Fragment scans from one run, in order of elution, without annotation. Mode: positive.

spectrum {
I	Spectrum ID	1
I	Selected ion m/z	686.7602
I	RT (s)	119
Product m/z | Relative
188.9919 | 6
330.1298 | 6
460.1923 | 5
463.0421 | 5
484.1385 | 7
633.2451 | 7
647.2291 | 7
649.7536 | 6
654.2932 | 6
655.7363 | 6
663.2543 | 5
664.7485 | 10
665.2531 | 8
668.7530 | 5
671.7417 | 10
672.2532 | 6
672.7698 | 6
677.7531 | 14
678.2578 | 12
678.7527 | 11
679.2570 | 6
686.7586 | 100
}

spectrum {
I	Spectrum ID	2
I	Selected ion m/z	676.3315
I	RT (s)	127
Product m/z | Relative
84.0798 | 2
113.0710 | 2
130.0488 | 3
136.0750 | 4
544.2767 | 2
602.8032 | 3
603.3063 | 4
611.8101 | 69
612.3116 | 43
612.8135 | 12
613.3145 | 5
644.8283 | 2
653.3256 | 3
654.3201 | 2
658.8207 | 3
667.3266 | 25
667.8271 | 23
668.3289 | 8
668.8343 | 2
670.2579 | 2
670.7703 | 3
676.3310 | 100
}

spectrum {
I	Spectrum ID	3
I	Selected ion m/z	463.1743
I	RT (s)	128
Product m/z | Relative
70.0652 | 52
84.0790 | 46
98.0594 | 67
100.0397 | 32
112.0869 | 44
141.1015 | 32
204.0776 | 58
283.0605 | 50
287.1269 | 79
301.1234 | 100
305.0999 | 33
341.0931 | 32
410.1729 | 39
414.8188 | 35
417.1427 | 65
424.4915 | 50
433.8253 | 95
439.1663 | 56
439.5016 | 36
442.4970 | 48
442.8335 | 42
451.1623 | 44
}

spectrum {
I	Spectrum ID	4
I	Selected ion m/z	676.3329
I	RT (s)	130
Product m/z | Relative
84.0788 | 4
136.0744 | 5
137.0804 | 3
297.1623 | 4
544.2808 | 6
603.3043 | 5
611.8105 | 72
612.3143 | 57
612.8122 | 12
613.3194 | 7
648.7597 | 5
656.7491 | 4
664.2451 | 4
667.3274 | 34
667.8279 | 22
668.3309 | 6
668.8231 | 6
670.2463 | 5
670.7532 | 7
670.7816 | 5
671.2776 | 5
676.3325 | 100
}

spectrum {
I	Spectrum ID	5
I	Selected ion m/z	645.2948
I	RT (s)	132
Product m/z | Relative
84.0802 | 6
129.0999 | 6
167.1184 | 6
179.0828 | 7
330.1693 | 5
432.1919 | 5
581.8026 | 4
614.2852 | 6
622.2930 | 8
622.7850 | 6
623.8033 | 5
624.3151 | 4
627.2906 | 5
627.7958 | 6
629.8159 | 4
635.7906 | 7
636.2896 | 20
636.7908 | 16
637.2863 | 6
637.3184 | 6
638.8157 | 4
645.2932 | 100
}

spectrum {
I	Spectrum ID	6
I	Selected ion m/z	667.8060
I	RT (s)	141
Product m/z | Relative
70.0665 | 4
84.0821 | 4
113.0706 | 3
114.0542 | 3
129.1008 | 4
167.1189 | 3
409.6737 | 2
423.6740 | 3
558.2365 | 2
637.7994 | 4
644.7974 | 2
645.2982 | 5
645.7875 | 4
646.3008 | 3
652.8000 | 3
653.3148 | 3
653.8094 | 5
658.3048 | 5
658.8022 | 5
659.2967 | 5
659.8024 | 4
667.8044 | 100
}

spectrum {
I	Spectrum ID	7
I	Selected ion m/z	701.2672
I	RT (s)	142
Product m/z | Relative
399.1303 | 8
501.7020 | 9
538.1868 | 8
541.2740 | 8
623.7621 | 10
653.3051 | 9
654.2552 | 9
659.2617 | 9
664.2534 | 17
670.2618 | 13
670.7502 | 8
679.7441 | 10
684.2643 | 8
685.7567 | 17
686.2626 | 14
686.6707 | 8
686.7628 | 18
692.2731 | 16
692.7612 | 10
693.2567 | 11
694.7522 | 8
701.2664 | 100
}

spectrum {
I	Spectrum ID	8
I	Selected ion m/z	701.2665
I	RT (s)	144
Product m/z | Relative
70.0651 | 9
305.1035 | 10
344.1290 | 10
455.2513 | 9
615.2460 | 15
638.2745 | 10
642.2361 | 10
659.7902 | 11
670.2529 | 12
670.7484 | 15
671.7484 | 11
672.7586 | 9
679.2552 | 16
681.2645 | 9
686.2610 | 12
686.7658 | 10
687.7743 | 9
692.2610 | 11
693.2614 | 12
694.2915 | 10
699.3356 | 11
701.2670 | 100
}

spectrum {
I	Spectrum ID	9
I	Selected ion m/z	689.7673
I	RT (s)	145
Product m/z | Relative
84.0828 | 10
346.1620 | 9
384.1198 | 10
416.1320 | 9
445.1512 | 9
489.1630 | 9
604.6986 | 8
608.7274 | 8
642.2573 | 10
660.7498 | 8
662.7404 | 10
663.2548 | 8
667.2669 | 14
667.7589 | 23
668.7617 | 9
671.2670 | 9
671.7662 | 13
678.7691 | 11
679.7866 | 11
680.2679 | 17
681.2617 | 8
689.7644 | 100
}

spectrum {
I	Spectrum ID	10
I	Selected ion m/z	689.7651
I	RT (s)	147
Product m/z | Relative
112.0871 | 5
259.0943 | 5
410.1154 | 5
558.2296 | 6
571.2919 | 5
575.2243 | 5
580.1879 | 5
594.2611 | 6
636.2548 | 7
667.2598 | 8
667.7615 | 9
668.7504 | 9
669.2538 | 5
672.2454 | 6
675.2545 | 5
679.2727 | 8
680.2683 | 10
680.7648 | 6
681.7508 | 7
684.7645 | 8
685.2496 | 7
689.7654 | 100
}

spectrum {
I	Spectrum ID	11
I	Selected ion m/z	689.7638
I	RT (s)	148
Product m/z | Relative
141.1013 | 7
261.1253 | 8
349.1028 | 9
579.7193 | 7
603.2226 | 7
649.7532 | 8
658.7361 | 7
659.2482 | 8
663.2534 | 10
667.2586 | 13
667.7484 | 14
668.2585 | 9
668.7480 | 8
671.2649 | 7
672.2525 | 12
675.7541 | 7
679.7870 | 11
680.2632 | 19
680.7544 | 12
681.2469 | 13
681.7510 | 7
689.7625 | 100
}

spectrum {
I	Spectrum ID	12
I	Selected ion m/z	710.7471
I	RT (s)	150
Product m/z | Relative
643.2109 | 8
673.2328 | 6
673.7265 | 8
674.2353 | 8
675.2334 | 9
681.2269 | 6
686.7331 | 13
688.2238 | 6
688.7314 | 10
689.7305 | 7
695.2416 | 38
695.7397 | 37
696.2415 | 19
697.2442 | 14
697.7290 | 7
701.2401 | 16
701.7441 | 10
702.2418 | 10
703.2484 | 7
703.7419 | 8
704.2429 | 11
710.7454 | 100
}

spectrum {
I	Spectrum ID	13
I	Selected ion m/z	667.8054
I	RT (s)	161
Product m/z | Relative
70.0664 | 4
74.0622 | 3
85.0319 | 4
87.1043 | 3
129.1028 | 6
156.0929 | 4
203.1376 | 4
214.1196 | 4
232.1270 | 4
344.1467 | 4
511.7254 | 3
555.3234 | 6
627.7827 | 5
631.3003 | 4
644.8024 | 4
645.2420 | 4
653.3166 | 4
653.8185 | 3
658.8067 | 4
659.8088 | 4
660.3060 | 4
667.8063 | 100
}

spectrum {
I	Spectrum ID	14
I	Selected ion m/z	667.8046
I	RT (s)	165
Product m/z | Relative
84.0784 | 6
113.0704 | 4
114.0596 | 4
139.0833 | 4
143.0546 | 4
177.0846 | 4
182.0771 | 5
204.0831 | 4
279.1741 | 4
304.0876 | 4
343.1557 | 4
375.1389 | 4
424.1823 | 4
471.2624 | 4
537.2537 | 4
555.3408 | 4
603.2917 | 4
640.7900 | 4
658.3087 | 5
658.8040 | 8
659.2936 | 4
667.8068 | 100
}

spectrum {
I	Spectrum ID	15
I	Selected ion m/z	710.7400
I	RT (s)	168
Product m/z | Relative
665.2108 | 7
673.7216 | 8
674.2179 | 8
675.2251 | 8
679.7212 | 7
688.2266 | 8
689.2227 | 7
690.2419 | 6
695.2391 | 27
695.7368 | 38
696.2364 | 38
696.7319 | 23
697.2375 | 19
697.7365 | 14
698.2403 | 13
701.2381 | 9
701.7356 | 11
702.2318 | 26
702.7312 | 23
703.2367 | 10
703.7369 | 11
710.7407 | 100
}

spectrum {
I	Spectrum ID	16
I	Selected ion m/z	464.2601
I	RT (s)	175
Product m/z | Relative
114.0882 | 11
120.0797 | 13
125.0644 | 10
128.1063 | 100
129.1108 | 15
136.0742 | 22
169.1028 | 11
185.0914 | 14
185.1644 | 49
189.1232 | 22
193.0960 | 11
199.1817 | 12
216.1237 | 13
227.1757 | 62
230.1389 | 15
231.1416 | 17
255.1716 | 28
263.1749 | 12
297.1552 | 12
311.1932 | 15
312.1938 | 11
380.2207 | 11
}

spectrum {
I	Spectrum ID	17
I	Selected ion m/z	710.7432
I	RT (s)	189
Product m/z | Relative
141.1034 | 9
640.7155 | 8
653.2146 | 9
670.7227 | 9
675.2272 | 12
687.7360 | 9
688.2323 | 8
689.2236 | 8
695.2427 | 18
695.7359 | 34
696.2349 | 26
696.7346 | 21
697.2377 | 10
697.7463 | 20
698.2374 | 14
701.2252 | 8
701.7391 | 19
702.2427 | 8
702.7397 | 10
703.2490 | 9
703.7407 | 10
710.7434 | 100
}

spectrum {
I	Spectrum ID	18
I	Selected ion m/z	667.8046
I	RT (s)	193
Product m/z | Relative
67.0539 | 8
86.0962 | 17
114.0541 | 8
120.0843 | 11
129.1041 | 8
157.1319 | 7
167.1165 | 11
197.1313 | 7
201.1226 | 7
211.1448 | 8
215.1413 | 9
232.1279 | 9
295.1639 | 7
303.1466 | 9
508.2403 | 11
555.3121 | 12
605.2762 | 8
631.7845 | 9
654.3151 | 7
658.3004 | 10
658.8107 | 15
667.8059 | 100
}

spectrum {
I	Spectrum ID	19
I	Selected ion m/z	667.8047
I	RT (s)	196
Product m/z | Relative
114.0525 | 8
129.1021 | 17
136.0760 | 11
141.1057 | 8
165.0621 | 8
167.1200 | 8
175.1199 | 8
201.0850 | 10
211.1367 | 7
341.1661 | 8
341.2171 | 7
471.1441 | 7
555.3088 | 8
636.7908 | 7
644.8010 | 9
645.8041 | 9
649.7943 | 7
654.3061 | 9
658.7950 | 10
659.2909 | 8
660.2928 | 8
667.8017 | 100
}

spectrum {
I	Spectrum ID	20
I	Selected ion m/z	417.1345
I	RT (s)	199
Product m/z | Relative
84.0458 | 4
86.0934 | 6
98.0591 | 29
99.0618 | 4
124.0753 | 8
143.1166 | 4
159.0902 | 5
162.0294 | 5
182.0855 | 6
197.0700 | 7
206.0460 | 29
207.0547 | 65
210.0798 | 24
211.0849 | 100
212.0934 | 59
213.0945 | 9
217.0805 | 4
223.0895 | 4
233.0810 | 4
258.1557 | 4
294.1213 | 8
417.1337 | 27
}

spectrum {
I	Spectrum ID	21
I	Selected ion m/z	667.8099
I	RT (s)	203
Product m/z | Relative
84.0445 | 6
85.0333 | 6
120.0808 | 9
148.0659 | 8
155.0794 | 8
159.0924 | 8
229.1217 | 6
404.1628 | 6
417.1456 | 6
463.1946 | 6
487.2261 | 6
487.6504 | 6
504.3115 | 7
573.2423 | 6
606.3231 | 6
627.1923 | 6
627.8120 | 6
645.2999 | 9
654.8211 | 7
658.8058 | 10
659.7943 | 6
667.8089 | 100
}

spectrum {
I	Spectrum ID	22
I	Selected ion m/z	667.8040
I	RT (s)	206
Product m/z | Relative
72.0811 | 5
86.0948 | 7
110.0627 | 9
113.0686 | 5
114.0561 | 8
116.0728 | 5
120.0789 | 8
159.0919 | 11
162.0892 | 5
304.1538 | 5
379.0913 | 5
416.1570 | 5
494.2599 | 5
500.7813 | 5
558.7604 | 5
568.8060 | 5
632.2957 | 5
635.7882 | 7
649.2928 | 5
653.3177 | 6
658.8063 | 6
667.8053 | 100
}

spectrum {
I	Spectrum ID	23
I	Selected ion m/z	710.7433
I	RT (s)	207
Product m/z | Relative
343.1249 | 10
429.1089 | 11
651.7155 | 11
658.2078 | 13
665.7166 | 11
674.1905 | 10
679.2333 | 11
680.7222 | 10
686.7312 | 10
688.7399 | 12
695.2436 | 32
695.7404 | 39
696.2426 | 42
696.7385 | 44
697.2456 | 22
697.7386 | 28
701.2400 | 15
701.7394 | 18
702.2413 | 16
703.7407 | 15
704.2366 | 16
710.7414 | 100
}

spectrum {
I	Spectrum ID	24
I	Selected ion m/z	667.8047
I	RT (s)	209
Product m/z | Relative
136.0764 | 6
159.0907 | 5
167.1207 | 5
185.1271 | 6
187.0695 | 6
263.1393 | 7
266.1510 | 6
409.1766 | 7
442.6836 | 5
461.6878 | 4
546.2872 | 5
549.6646 | 5
558.7396 | 6
585.7106 | 6
636.2988 | 7
640.7975 | 9
645.2986 | 6
654.2948 | 5
658.3041 | 11
658.8045 | 12
660.3030 | 5
667.8068 | 100
}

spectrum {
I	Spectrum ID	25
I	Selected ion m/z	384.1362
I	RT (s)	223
Product m/z | Relative
67.0518 | 5
98.0954 | 4
111.0474 | 4
123.0570 | 5
146.0616 | 8
152.0560 | 4
156.0890 | 4
177.0369 | 5
210.0791 | 11
211.0875 | 83
212.0889 | 4
223.0531 | 6
223.0861 | 100
224.0905 | 18
225.0918 | 5
328.1721 | 4
341.9986 | 4
352.1034 | 6
354.1200 | 6
366.1199 | 28
367.1255 | 5
384.1363 | 40
}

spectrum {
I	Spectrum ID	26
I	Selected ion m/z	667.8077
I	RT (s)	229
Product m/z | Relative
84.0823 | 6
86.0955 | 10
87.0985 | 16
110.0757 | 7
113.0706 | 10
128.1065 | 9
136.0761 | 9
159.0903 | 10
162.0903 | 10
167.0833 | 8
201.1186 | 8
215.0818 | 6
251.1476 | 6
355.4323 | 7
376.1606 | 7
421.2178 | 7
639.0208 | 8
645.2986 | 7
658.8084 | 17
665.4192 | 7
665.8293 | 7
667.8074 | 100
}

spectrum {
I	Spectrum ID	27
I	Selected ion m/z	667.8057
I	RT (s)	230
Product m/z | Relative
113.0721 | 4
114.0545 | 10
120.0813 | 11
141.1040 | 7
181.1023 | 5
269.1801 | 4
286.1566 | 6
328.1495 | 6
328.1909 | 5
391.1749 | 5
507.8168 | 5
549.2828 | 4
622.2949 | 5
623.7849 | 5
645.7994 | 7
653.3134 | 8
653.8264 | 6
658.8004 | 7
659.2932 | 9
660.3638 | 5
662.7731 | 5
667.8042 | 100
}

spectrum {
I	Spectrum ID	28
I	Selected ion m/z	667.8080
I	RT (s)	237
Product m/z | Relative
120.0789 | 10
129.1015 | 7
130.0859 | 9
185.1237 | 8
203.1032 | 6
237.0999 | 6
301.1150 | 6
322.1557 | 7
340.2155 | 7
351.0798 | 6
418.1427 | 8
484.8182 | 7
526.1949 | 6
600.2552 | 8
601.2977 | 9
623.6301 | 6
636.8066 | 8
645.3033 | 8
653.8154 | 16
658.7972 | 15
663.5120 | 6
667.8082 | 100
}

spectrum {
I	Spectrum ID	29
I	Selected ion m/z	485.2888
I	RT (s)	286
Product m/z | Relative
105.0681 | 9
158.0817 | 22
159.1181 | 9
185.1344 | 10
187.1483 | 6
199.1476 | 13
209.1331 | 7
211.1465 | 7
213.1650 | 10
215.1774 | 7
223.1470 | 6
227.1409 | 20
227.1782 | 8
319.2428 | 21
320.2427 | 7
337.2504 | 56
338.2572 | 17
412.2839 | 100
413.2845 | 30
414.2914 | 7
430.2953 | 22
470.2872 | 22
}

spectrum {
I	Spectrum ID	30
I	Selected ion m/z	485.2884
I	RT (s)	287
Product m/z | Relative
75.0420 | 10
76.0409 | 11
127.1522 | 13
158.0835 | 29
183.1142 | 12
209.1324 | 27
213.1612 | 17
227.1432 | 47
256.0797 | 13
319.2444 | 34
337.2533 | 100
338.2597 | 18
355.2751 | 12
403.8642 | 10
412.2845 | 89
413.2876 | 34
414.2841 | 15
430.2981 | 11
431.3031 | 13
468.2422 | 15
470.2917 | 35
471.2919 | 17
}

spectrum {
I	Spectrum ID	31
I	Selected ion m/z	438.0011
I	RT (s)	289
Product m/z | Relative
140.0689 | 5
146.0538 | 6
168.0061 | 6
210.0797 | 4
211.1149 | 5
243.0153 | 6
247.1179 | 5
274.9966 | 10
286.9863 | 5
287.0164 | 8
289.0085 | 100
290.0092 | 13
291.0053 | 10
300.8168 | 5
300.9939 | 5
307.0161 | 8
321.0011 | 11
332.9833 | 6
333.9911 | 23
334.9944 | 9
335.9836 | 5
377.9829 | 6
}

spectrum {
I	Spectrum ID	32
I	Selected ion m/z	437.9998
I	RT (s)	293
Product m/z | Relative
124.0751 | 5
144.9949 | 6
171.0905 | 4
190.9599 | 4
211.0875 | 5
229.0363 | 9
230.0119 | 4
232.9592 | 4
233.9557 | 4
260.1611 | 6
261.9825 | 5
274.9955 | 15
278.9447 | 5
289.0081 | 100
290.0135 | 14
299.9986 | 4
307.0190 | 7
332.9852 | 5
333.9878 | 35
334.9896 | 7
335.9899 | 4
376.9713 | 6
}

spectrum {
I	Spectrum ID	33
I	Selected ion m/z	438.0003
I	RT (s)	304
Product m/z | Relative
154.9508 | 5
200.9845 | 5
229.0366 | 8
232.9570 | 6
253.1462 | 4
262.9738 | 4
263.9395 | 4
276.9275 | 6
282.1470 | 4
287.0127 | 8
289.0084 | 100
290.0136 | 27
291.0047 | 5
292.9989 | 7
303.1618 | 4
307.0213 | 7
319.1954 | 6
321.0013 | 8
332.9815 | 9
333.9906 | 29
334.9884 | 6
335.9877 | 5
}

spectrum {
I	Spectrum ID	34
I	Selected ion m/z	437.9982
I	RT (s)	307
Product m/z | Relative
86.0951 | 4
124.0891 | 5
204.0450 | 5
212.0902 | 4
233.9749 | 5
250.0968 | 7
252.1109 | 7
274.9952 | 5
276.9323 | 15
280.1164 | 4
289.0083 | 100
290.0141 | 14
293.0064 | 5
301.0047 | 6
307.0178 | 14
332.9735 | 5
333.9887 | 37
334.9900 | 10
377.9779 | 7
395.9893 | 5
397.9824 | 5
431.9044 | 5
}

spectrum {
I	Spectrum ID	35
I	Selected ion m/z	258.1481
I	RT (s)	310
Product m/z | Relative
98.9750 | 57
130.0676 | 9
132.0438 | 20
132.9597 | 10
144.0445 | 19
146.0596 | 11
158.0614 | 37
158.9949 | 9
159.0681 | 54
160.0732 | 15
162.0582 | 15
172.0749 | 23
183.0659 | 17
184.0748 | 67
185.0816 | 18
186.0552 | 10
188.0689 | 13
198.0917 | 100
199.0968 | 19
212.1074 | 18
226.1192 | 10
258.1488 | 98
}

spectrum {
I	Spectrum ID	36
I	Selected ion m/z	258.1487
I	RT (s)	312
Product m/z | Relative
98.9749 | 38
120.0447 | 9
132.0450 | 14
144.0432 | 14
146.0580 | 16
155.9745 | 9
158.0612 | 28
159.0684 | 34
162.0565 | 10
172.0751 | 23
174.0553 | 7
175.0632 | 27
183.0675 | 16
184.0756 | 52
185.0818 | 15
188.0690 | 11
198.0905 | 100
199.0964 | 23
212.1073 | 15
226.1239 | 11
240.1359 | 7
258.1486 | 96
}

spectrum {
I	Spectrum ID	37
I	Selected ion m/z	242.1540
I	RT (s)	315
Product m/z | Relative
98.9748 | 100
100.9836 | 4
116.9849 | 7
122.0615 | 3
140.0005 | 10
145.0516 | 4
158.0678 | 3
158.9958 | 9
159.0682 | 69
160.0750 | 10
160.9907 | 6
161.0388 | 4
162.9805 | 3
168.0798 | 4
172.0750 | 34
173.0824 | 5
184.0747 | 15
185.0854 | 19
186.0872 | 9
198.0930 | 4
199.0964 | 3
242.1553 | 52
}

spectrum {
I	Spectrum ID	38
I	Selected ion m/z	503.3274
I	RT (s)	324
Product m/z | Relative
242.1541 | 6
244.1689 | 100
245.1717 | 17
260.1639 | 78
261.1668 | 15
}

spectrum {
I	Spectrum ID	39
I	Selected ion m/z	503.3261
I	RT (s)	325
Product m/z | Relative
242.1536 | 8
244.1688 | 100
245.1727 | 20
260.1639 | 77
261.1673 | 12
}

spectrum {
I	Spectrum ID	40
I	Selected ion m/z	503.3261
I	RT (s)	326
Product m/z | Relative
242.1543 | 5
244.1688 | 100
245.1721 | 21
260.1638 | 72
261.1675 | 16
}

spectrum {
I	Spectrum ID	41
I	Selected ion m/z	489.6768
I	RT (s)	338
Product m/z | Relative
268.0963 | 23
269.0983 | 5
280.0635 | 4
298.0746 | 7
305.0812 | 16
314.0865 | 13
316.0843 | 2
319.0961 | 31
320.0995 | 6
328.1017 | 19
329.1061 | 3
333.1109 | 100
334.1138 | 9
342.0637 | 2
342.1170 | 55
343.1201 | 6
344.1149 | 2
370.0962 | 4
489.6761 | 11
}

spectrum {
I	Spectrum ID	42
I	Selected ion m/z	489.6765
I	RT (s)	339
Product m/z | Relative
268.0963 | 22
269.0984 | 3
280.0651 | 5
298.0744 | 2
305.0806 | 11
306.0829 | 2
314.0854 | 13
319.0962 | 33
320.0987 | 6
324.0535 | 3
328.1006 | 23
333.1111 | 100
334.1133 | 10
335.1086 | 2
342.0645 | 3
342.1158 | 49
343.1203 | 8
370.0971 | 3
388.1046 | 2
489.6761 | 12
}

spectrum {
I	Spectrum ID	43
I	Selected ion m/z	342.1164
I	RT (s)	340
Product m/z | Relative
138.9919 | 4
163.1106 | 4
184.1080 | 6
210.0761 | 5
212.1085 | 23
213.1101 | 4
240.2296 | 8
252.0910 | 6
256.0415 | 5
268.0969 | 100
269.0978 | 22
270.1064 | 5
280.0721 | 4
281.0681 | 5
285.1049 | 5
299.0384 | 5
313.1302 | 7
314.0400 | 5
326.0425 | 12
327.0822 | 6
328.0414 | 5
340.3534 | 18
}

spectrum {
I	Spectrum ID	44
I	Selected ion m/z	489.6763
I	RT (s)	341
Product m/z | Relative
268.0960 | 22
269.1008 | 4
280.0640 | 4
298.0741 | 3
305.0790 | 10
314.0858 | 13
319.0952 | 30
320.0990 | 4
328.1009 | 24
333.1111 | 100
334.1136 | 11
335.1062 | 2
342.1158 | 52
343.1191 | 5
370.0961 | 5
489.6751 | 14
}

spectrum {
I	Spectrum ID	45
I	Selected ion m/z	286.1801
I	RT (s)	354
Product m/z | Relative
144.0428 | 6
146.0596 | 2
158.0611 | 5
159.0689 | 13
160.0759 | 4
162.0535 | 5
172.0745 | 8
174.0551 | 4
175.0618 | 14
183.0686 | 5
184.0751 | 9
185.0813 | 3
186.0543 | 2
186.0892 | 3
188.0709 | 11
189.0762 | 3
198.0900 | 11
200.0716 | 19
201.0759 | 20
202.0848 | 3
212.1076 | 3
286.1792 | 100
}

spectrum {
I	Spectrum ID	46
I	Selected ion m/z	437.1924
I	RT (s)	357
Product m/z | Relative
69.0673 | 3
84.0821 | 4
95.0290 | 2
184.0700 | 3
232.9624 | 2
260.9950 | 5
274.9922 | 4
276.9281 | 6
287.0109 | 5
288.0074 | 3
289.0087 | 73
290.0109 | 8
300.0032 | 5
301.0173 | 3
303.1179 | 6
307.0188 | 6
331.9980 | 2
333.9907 | 11
334.9946 | 3
358.8384 | 2
435.3068 | 3
437.1914 | 100
}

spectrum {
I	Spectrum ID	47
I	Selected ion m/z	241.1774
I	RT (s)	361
Product m/z | Relative
91.0550 | 4
98.9744 | 100
99.9805 | 7
102.9660 | 3
116.9833 | 6
139.8866 | 2
140.0020 | 12
143.0754 | 3
148.9093 | 3
156.8882 | 2
157.8913 | 3
158.9776 | 3
158.9945 | 11
159.0647 | 5
169.0698 | 3
174.9021 | 3
196.0735 | 2
207.0265 | 3
212.0925 | 2
215.0812 | 2
241.1793 | 3
}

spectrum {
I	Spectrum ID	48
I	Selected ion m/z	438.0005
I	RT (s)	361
Product m/z | Relative
70.0651 | 6
146.0282 | 5
163.1450 | 7
260.9918 | 6
274.9952 | 16
275.9994 | 5
276.9321 | 5
285.9856 | 5
289.0089 | 100
290.0143 | 15
291.0086 | 9
295.1947 | 10
300.0002 | 10
301.0076 | 17
307.0215 | 10
332.9788 | 14
333.9880 | 43
334.9895 | 11
335.9868 | 7
369.2836 | 6
377.9814 | 6
414.8857 | 5
}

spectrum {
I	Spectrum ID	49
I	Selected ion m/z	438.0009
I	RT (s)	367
Product m/z | Relative
217.0034 | 5
220.9981 | 3
249.9627 | 3
256.0707 | 4
259.9611 | 5
272.9621 | 3
274.9926 | 10
275.9997 | 3
276.9315 | 6
287.0122 | 7
289.0095 | 100
290.0125 | 14
291.0046 | 3
300.0045 | 7
301.0114 | 9
307.0204 | 7
307.0459 | 6
314.1280 | 3
332.9810 | 4
333.9899 | 30
334.9335 | 3
334.9924 | 6
}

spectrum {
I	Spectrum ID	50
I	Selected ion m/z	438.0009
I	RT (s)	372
Product m/z | Relative
146.0600 | 9
152.0631 | 6
154.9324 | 4
159.0966 | 4
168.0036 | 4
202.9779 | 4
232.9601 | 4
255.1878 | 5
264.9317 | 6
274.9918 | 6
276.9282 | 5
286.1857 | 4
287.0159 | 5
289.0091 | 100
290.0127 | 14
291.0052 | 7
293.0034 | 6
300.0032 | 7
301.0074 | 6
307.0211 | 8
332.9835 | 5
333.9875 | 53
}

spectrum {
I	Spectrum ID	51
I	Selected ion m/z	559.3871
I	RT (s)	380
Product m/z | Relative
270.1840 | 38
271.1869 | 8
272.1992 | 95
273.2029 | 16
288.1943 | 100
289.1979 | 19
292.1672 | 2
}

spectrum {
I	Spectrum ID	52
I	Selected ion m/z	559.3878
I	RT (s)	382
Product m/z | Relative
270.1844 | 45
271.1868 | 15
272.1992 | 100
273.2044 | 13
288.1950 | 98
289.1978 | 23
292.1667 | 14
294.1828 | 9
}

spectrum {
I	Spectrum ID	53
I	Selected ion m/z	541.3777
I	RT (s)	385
Product m/z | Relative
270.1845 | 100
271.1885 | 22
272.1990 | 82
273.2043 | 16
}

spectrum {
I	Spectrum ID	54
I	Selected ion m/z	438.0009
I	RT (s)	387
Product m/z | Relative
76.9278 | 4
120.0575 | 3
121.0670 | 3
135.0781 | 3
242.1785 | 4
274.9939 | 9
276.9341 | 8
287.0120 | 3
289.0089 | 100
290.0109 | 22
291.0086 | 9
300.0005 | 6
301.0105 | 8
307.0201 | 6
309.0173 | 3
331.9928 | 4
332.9885 | 4
333.9882 | 44
334.9925 | 6
335.9803 | 6
344.0855 | 4
404.1918 | 4
}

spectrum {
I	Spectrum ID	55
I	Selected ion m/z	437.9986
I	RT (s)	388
Product m/z | Relative
70.0652 | 4
201.9709 | 5
248.9406 | 4
249.9573 | 4
274.9926 | 7
287.0138 | 5
289.0106 | 100
290.0138 | 15
291.0143 | 4
293.0043 | 6
294.9428 | 3
299.9962 | 6
307.0186 | 11
323.1570 | 4
331.9892 | 4
333.1299 | 3
333.9904 | 27
334.9959 | 7
335.9977 | 4
337.1359 | 3
344.1909 | 3
373.0416 | 3
}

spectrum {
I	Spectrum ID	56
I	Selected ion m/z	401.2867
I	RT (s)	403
Product m/z | Relative
131.0482 | 4
133.0646 | 4
147.9809 | 4
153.0546 | 4
159.0628 | 4
186.0448 | 4
188.0577 | 4
200.1660 | 4
209.0860 | 5
217.0459 | 5
283.2646 | 19
284.2663 | 3
294.1989 | 5
301.2482 | 4
311.1792 | 5
321.2038 | 5
326.1460 | 4
342.1078 | 4
356.1771 | 5
359.1822 | 9
366.4173 | 3
401.2875 | 100
}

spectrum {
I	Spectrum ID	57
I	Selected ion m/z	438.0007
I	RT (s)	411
Product m/z | Relative
116.0785 | 4
146.0574 | 7
167.0781 | 4
202.9785 | 4
248.9317 | 5
274.9933 | 9
275.9380 | 5
275.9956 | 3
276.9359 | 8
283.2616 | 4
287.0111 | 4
288.0352 | 4
289.0081 | 100
290.0128 | 17
300.0027 | 8
301.0092 | 5
302.0170 | 5
307.0222 | 12
332.9799 | 8
333.9933 | 24
334.9934 | 10
377.9793 | 5
}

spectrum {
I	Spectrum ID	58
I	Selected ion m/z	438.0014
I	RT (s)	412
Product m/z | Relative
82.0661 | 7
89.0444 | 5
146.0609 | 12
184.0737 | 8
263.1935 | 5
265.9391 | 6
274.9949 | 7
276.9330 | 16
287.0118 | 13
288.0002 | 6
289.0091 | 100
290.0109 | 34
293.0068 | 8
293.2391 | 6
301.0073 | 18
305.0187 | 6
307.0222 | 8
320.9957 | 7
332.9783 | 7
333.9887 | 50
334.9995 | 12
335.9851 | 8
}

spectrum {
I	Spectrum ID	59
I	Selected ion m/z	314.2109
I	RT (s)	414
Product m/z | Relative
132.0470 | 3
144.0440 | 4
146.0626 | 10
158.0619 | 5
159.0674 | 14
160.0752 | 6
162.0531 | 10
172.0760 | 14
174.0557 | 9
175.0635 | 30
176.0677 | 8
184.0745 | 13
185.0823 | 7
188.0697 | 12
189.0774 | 5
198.0916 | 6
199.0972 | 5
202.0872 | 4
210.0798 | 3
212.1059 | 7
268.0967 | 9
314.2110 | 100
}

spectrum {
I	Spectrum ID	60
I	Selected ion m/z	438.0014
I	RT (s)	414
Product m/z | Relative
107.9686 | 4
132.9857 | 3
146.0580 | 5
169.0146 | 4
184.0766 | 7
223.1001 | 4
254.1315 | 4
273.0323 | 6
274.9961 | 4
276.9376 | 8
286.1571 | 4
287.0125 | 4
289.0088 | 100
290.0130 | 27
291.0024 | 7
300.0028 | 4
301.0092 | 9
307.0172 | 8
309.0202 | 5
333.9880 | 48
334.9917 | 5
359.1820 | 3
}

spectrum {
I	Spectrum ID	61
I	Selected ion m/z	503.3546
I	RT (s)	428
Product m/z | Relative
91.0551 | 2
95.0839 | 2
129.0541 | 4
171.1363 | 3
174.0574 | 3
191.0571 | 2
231.1156 | 3
238.0769 | 2
242.1549 | 3
244.1633 | 4
260.1631 | 6
301.0950 | 3
378.1200 | 2
380.2138 | 2
385.1827 | 8
387.2018 | 3
410.3092 | 2
483.2996 | 18
484.0988 | 4
484.3001 | 12
501.3145 | 5
503.3556 | 100
}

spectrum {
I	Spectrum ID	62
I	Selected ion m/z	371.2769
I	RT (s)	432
Product m/z | Relative
97.1045 | 5
111.0093 | 5
120.0475 | 12
121.0462 | 5
126.1003 | 5
137.1298 | 5
145.0559 | 5
153.0414 | 5
175.0441 | 5
193.1113 | 5
200.9695 | 5
205.1622 | 6
233.0663 | 5
268.2636 | 12
324.3277 | 9
346.1709 | 5
366.2644 | 5
371.2766 | 100
}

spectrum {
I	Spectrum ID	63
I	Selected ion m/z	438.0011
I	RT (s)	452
Product m/z | Relative
146.0597 | 4
204.0429 | 4
206.9631 | 5
250.1068 | 4
253.1884 | 4
273.9849 | 6
274.9942 | 15
276.9340 | 7
279.9538 | 4
281.0031 | 4
287.0171 | 6
289.0079 | 100
289.0565 | 4
290.0120 | 18
291.0175 | 5
292.9879 | 4
301.0070 | 7
307.0222 | 17
332.9868 | 6
333.9889 | 41
334.9897 | 18
377.9780 | 5
}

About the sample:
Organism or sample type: Pseudomonas aeruginosa
Mass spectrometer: impact
Preparation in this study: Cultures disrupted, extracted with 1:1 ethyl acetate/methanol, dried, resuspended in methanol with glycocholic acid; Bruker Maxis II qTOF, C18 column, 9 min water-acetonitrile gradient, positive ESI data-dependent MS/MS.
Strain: PAO1
Time: 72 h
Porcine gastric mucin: none
Medium: SCFM1 artificial sputum medium
Setting: static 24-well plate, 37 C
Study: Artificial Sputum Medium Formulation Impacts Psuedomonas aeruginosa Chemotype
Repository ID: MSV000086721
